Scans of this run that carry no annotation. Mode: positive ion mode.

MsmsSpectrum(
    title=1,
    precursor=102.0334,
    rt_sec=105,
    mz=[79.0169, 88.0231, 97.0265],
    I=[881, 999, 433]
)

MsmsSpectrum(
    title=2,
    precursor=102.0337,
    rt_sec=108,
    mz=[84.9595, 88.0217, 89.0755, 90.9674, 91.1154, 97.0386, 100.0344],
    I=[185, 999, 99, 202, 106, 228, 218]
)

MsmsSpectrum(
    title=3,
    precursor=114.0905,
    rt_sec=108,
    mz=[92.5174, 114.0907],
    I=[446, 999]
)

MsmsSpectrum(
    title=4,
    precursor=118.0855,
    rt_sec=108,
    mz=[98.9551, 98.9887, 118.0846],
    I=[155, 108, 999]
)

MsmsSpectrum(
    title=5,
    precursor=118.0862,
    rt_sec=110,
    mz=[116.9641, 117.0523, 117.0953, 118.0866, 118.1151],
    I=[201, 433, 180, 999, 345]
)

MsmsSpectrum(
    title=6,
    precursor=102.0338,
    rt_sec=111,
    mz=[76.0471, 79.0179, 84.9589, 88.0216, 97.0226],
    I=[292, 552, 333, 999, 338]
)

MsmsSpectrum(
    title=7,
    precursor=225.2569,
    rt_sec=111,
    mz=[98.9630, 99.1153, 140.9946, 149.0961, 155.0680, 182.9839],
    I=[400, 548, 459, 407, 377, 999]
)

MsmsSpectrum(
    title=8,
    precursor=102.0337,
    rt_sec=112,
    mz=[79.0158, 88.0209, 91.0281, 97.0279],
    I=[405, 999, 339, 259]
)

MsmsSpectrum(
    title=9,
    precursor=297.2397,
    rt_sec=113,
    mz=[87.0439, 95.0839, 161.0260, 180.0218, 239.0763, 239.2424, 246.8853, 256.2593, 257.2423, 258.1404, 265.0210, 269.7900, 274.9179, 275.1586, 276.1686, 280.2272, 297.2370],
    I=[482, 300, 447, 203, 363, 356, 405, 363, 999, 182, 363, 335, 168, 272, 272, 300, 370]
)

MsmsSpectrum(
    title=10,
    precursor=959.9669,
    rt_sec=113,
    mz=[125.0324, 266.9794, 389.9227, 529.2945, 537.2550, 589.5532, 683.1907, 693.3819, 726.4482, 920.4300, 922.0471, 958.0011, 959.9543],
    I=[374, 321, 113, 374, 408, 365, 226, 313, 356, 269, 217, 434, 999]
)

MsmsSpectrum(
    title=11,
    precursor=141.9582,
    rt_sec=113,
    mz=[82.0252, 106.0019, 124.0141],
    I=[999, 352, 367]
)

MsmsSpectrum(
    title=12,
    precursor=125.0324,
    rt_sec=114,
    mz=[84.9588, 88.0204, 104.0278],
    I=[999, 326, 370]
)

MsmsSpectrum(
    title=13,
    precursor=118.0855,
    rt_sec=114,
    mz=[113.9628, 118.0860],
    I=[166, 999]
)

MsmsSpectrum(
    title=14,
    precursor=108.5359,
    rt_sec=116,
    mz=[87.0067, 90.9484, 98.0219],
    I=[999, 430, 830]
)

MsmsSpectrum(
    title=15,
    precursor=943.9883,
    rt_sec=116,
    mz=[334.2275, 365.7659, 385.2066, 459.0705, 489.2964, 498.5037, 563.1099, 563.4779, 665.4171, 701.4406, 737.4147, 741.9023, 771.7457, 793.3788, 794.2638, 805.4411, 815.9525, 844.5181, 846.0266, 932.7932, 943.9838],
    I=[71, 27, 49, 306, 124, 320, 124, 129, 146, 133, 155, 195, 27, 115, 195, 146, 93, 120, 204, 120, 999]
)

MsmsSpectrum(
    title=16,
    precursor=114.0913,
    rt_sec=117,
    mz=[114.0265, 114.0941, 114.3026],
    I=[163, 999, 112]
)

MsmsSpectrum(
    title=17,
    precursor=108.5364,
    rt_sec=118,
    mz=[87.0042, 89.5056, 96.0088, 98.5101, 100.9425],
    I=[999, 458, 503, 443, 323]
)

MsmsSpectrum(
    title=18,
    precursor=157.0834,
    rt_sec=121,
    mz=[78.6557, 112.0123, 157.0845],
    I=[249, 213, 999]
)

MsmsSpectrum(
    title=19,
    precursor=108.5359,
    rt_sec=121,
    mz=[78.1927, 78.2279, 84.5013, 87.0031, 90.9465, 97.5121, 98.5113, 99.0698],
    I=[57, 165, 263, 309, 340, 711, 999, 77]
)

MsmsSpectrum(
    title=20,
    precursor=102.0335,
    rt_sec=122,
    mz=[78.0012, 84.9570, 88.0055, 88.0239, 91.0262, 91.9141, 97.0285, 100.0278],
    I=[319, 282, 380, 999, 362, 104, 374, 417]
)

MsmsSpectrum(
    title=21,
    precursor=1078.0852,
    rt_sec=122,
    mz=[129.0499, 157.0821, 158.0830, 159.0869, 159.1596, 160.9327, 467.0746, 492.0795, 492.7942, 555.3060, 668.1738, 705.4796, 762.6546, 910.1751, 925.3096, 942.7407, 943.9680],
    I=[131, 999, 402, 195, 179, 84, 127, 48, 64, 163, 199, 187, 56, 100, 175, 24, 175]
)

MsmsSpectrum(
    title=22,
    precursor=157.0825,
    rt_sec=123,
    mz=[111.0445, 124.0384, 126.0414, 141.0938, 157.0832],
    I=[202, 183, 232, 168, 999]
)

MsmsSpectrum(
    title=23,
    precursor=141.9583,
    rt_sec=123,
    mz=[82.0247, 97.0754, 99.9583],
    I=[999, 405, 520]
)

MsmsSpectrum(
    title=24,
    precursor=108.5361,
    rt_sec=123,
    mz=[86.5069, 87.0032, 89.5038, 96.5141, 97.5138, 98.5115, 98.5777, 99.5254, 103.8393],
    I=[290, 266, 305, 280, 354, 999, 118, 354, 44]
)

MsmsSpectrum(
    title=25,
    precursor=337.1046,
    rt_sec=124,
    mz=[150.0613, 154.9764, 168.9957, 193.0362, 213.0146, 217.9493, 233.9127, 239.0025, 239.8885, 243.0643, 251.0730, 264.1996, 271.1075, 272.0970, 273.1178, 289.1393, 289.9004, 291.1236, 295.8747, 296.1415, 302.3764, 302.7430, 303.1755, 309.1376, 314.1430, 316.2138, 332.1410, 333.1562, 334.9948, 335.2256, 337.1053],
    I=[418, 444, 359, 512, 316, 478, 324, 179, 290, 384, 333, 640, 248, 324, 794, 350, 495, 999, 290, 256, 230, 179, 239, 282, 367, 452, 324, 341, 487, 418, 931]
)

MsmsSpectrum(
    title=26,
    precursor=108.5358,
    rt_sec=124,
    mz=[87.0013, 90.9465, 97.5108, 98.5115, 98.7120, 98.9017],
    I=[417, 181, 240, 999, 55, 72]
)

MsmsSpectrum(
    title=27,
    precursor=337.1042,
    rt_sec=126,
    mz=[117.0545, 121.1003, 157.0848, 197.0537, 199.0429, 251.0762, 257.0971, 257.1544, 262.1003, 267.1549, 268.0525, 269.0788, 270.6987, 270.8394, 271.0030, 271.1044, 279.2265, 288.1397, 291.1305, 294.9796, 296.1348, 296.1690, 296.9941, 300.1923, 307.1416, 309.1349, 311.1298, 314.1419, 315.1543, 317.1692, 337.1043],
    I=[205, 190, 163, 132, 403, 170, 256, 151, 23, 139, 97, 147, 23, 85, 108, 135, 46, 46, 147, 135, 182, 58, 81, 155, 147, 228, 182, 197, 186, 163, 999]
)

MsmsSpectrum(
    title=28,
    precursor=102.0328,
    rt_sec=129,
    mz=[79.0158, 83.0493, 84.9570, 87.8675, 88.0244, 91.0246, 97.0301, 100.0318],
    I=[875, 229, 219, 194, 999, 368, 422, 298]
)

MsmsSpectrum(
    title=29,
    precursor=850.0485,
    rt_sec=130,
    mz=[108.1475, 209.9386, 213.1104, 246.9227, 339.2180, 423.2719, 483.1200, 551.3078, 552.2465, 571.2010, 581.9751, 585.2601, 610.8851, 647.9436, 653.9998, 753.1754, 774.1998, 797.1575, 807.9984, 808.5981, 809.0058, 810.0234, 810.8326],
    I=[292, 258, 152, 202, 191, 264, 253, 185, 174, 202, 247, 191, 168, 281, 90, 270, 34, 146, 999, 185, 168, 123, 79]
)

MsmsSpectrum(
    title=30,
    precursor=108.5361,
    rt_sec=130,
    mz=[77.9996, 87.0043, 105.0808],
    I=[534, 999, 92]
)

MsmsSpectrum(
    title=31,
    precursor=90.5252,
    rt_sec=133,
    mz=[79.0175],
    I=[999]
)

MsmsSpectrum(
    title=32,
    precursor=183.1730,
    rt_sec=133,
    mz=[85.1021, 89.9407, 95.0878, 97.9680, 98.9728, 101.0604, 112.9590, 114.9667, 125.0301, 126.0592, 132.1738, 139.0749, 139.9790, 141.9566, 142.9631, 143.9608, 144.0013, 144.0920, 152.1311, 156.1366, 158.9765, 159.9671, 177.9799, 178.9962],
    I=[317, 109, 222, 403, 196, 151, 215, 140, 377, 317, 64, 222, 419, 441, 173, 94, 215, 98, 68, 234, 143, 999, 275, 207]
)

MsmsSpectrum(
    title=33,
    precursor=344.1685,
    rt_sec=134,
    mz=[125.0323, 163.0733, 181.0849, 187.1188, 210.1085, 257.1398, 275.1552, 276.1586, 285.2009, 298.1461, 303.1408, 305.0406, 317.1760, 320.1464, 327.1957, 342.2674],
    I=[356, 999, 447, 545, 257, 401, 356, 227, 386, 333, 462, 318, 280, 265, 242, 325]
)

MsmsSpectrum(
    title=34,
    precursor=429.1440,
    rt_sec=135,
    mz=[174.0518, 183.1131, 229.0401, 240.8717, 300.1440, 303.1721, 314.2091, 314.8684, 341.2274, 343.1765, 349.1814, 349.2343, 349.2991, 350.1277, 350.1947, 351.1849, 351.6918, 361.2403, 362.1364, 366.1272, 369.3524, 401.2068, 404.1590, 411.0826],
    I=[154, 154, 229, 180, 154, 83, 188, 195, 203, 225, 999, 113, 60, 79, 282, 135, 56, 188, 101, 173, 184, 180, 150, 161]
)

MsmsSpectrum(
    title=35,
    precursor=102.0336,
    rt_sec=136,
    mz=[79.0166, 80.0140, 84.9589, 88.0222, 92.0153, 97.0265],
    I=[514, 625, 504, 644, 93, 999]
)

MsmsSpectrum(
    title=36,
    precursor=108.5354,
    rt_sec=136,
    mz=[87.0032, 89.5058, 89.9615, 97.5173, 98.5107, 102.9580],
    I=[353, 449, 340, 639, 999, 333]
)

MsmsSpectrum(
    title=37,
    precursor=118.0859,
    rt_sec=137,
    mz=[82.8954, 91.7961, 113.9603, 118.0836],
    I=[62, 165, 203, 999]
)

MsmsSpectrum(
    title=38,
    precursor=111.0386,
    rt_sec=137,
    mz=[79.0141, 82.9805, 83.0837, 87.0054, 88.0215, 91.0262, 96.0090, 97.0305, 99.0123, 99.0461, 99.8550, 99.8888, 108.0215],
    I=[281, 302, 324, 297, 319, 367, 686, 475, 999, 65, 130, 124, 346]
)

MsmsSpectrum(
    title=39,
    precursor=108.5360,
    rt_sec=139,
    mz=[78.1048, 97.5107, 98.5112, 98.6507, 99.0104, 100.3064],
    I=[440, 159, 999, 123, 295, 97]
)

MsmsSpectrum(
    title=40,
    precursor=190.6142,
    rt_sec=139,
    mz=[97.9923, 101.9879, 103.0749, 121.0980, 125.9843, 131.9291, 139.9767, 148.9722, 149.9420, 167.9798, 169.0525, 173.1481],
    I=[306, 405, 495, 405, 999, 405, 504, 423, 531, 810, 423, 351]
)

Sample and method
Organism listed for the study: Homo sapiens
MS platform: maXis
Preparation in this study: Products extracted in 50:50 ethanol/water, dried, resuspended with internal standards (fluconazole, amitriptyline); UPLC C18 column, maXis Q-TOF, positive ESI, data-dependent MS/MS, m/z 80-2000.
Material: personal beauty product
Method: UPLC-Q-TOF maXis positive mode
Title: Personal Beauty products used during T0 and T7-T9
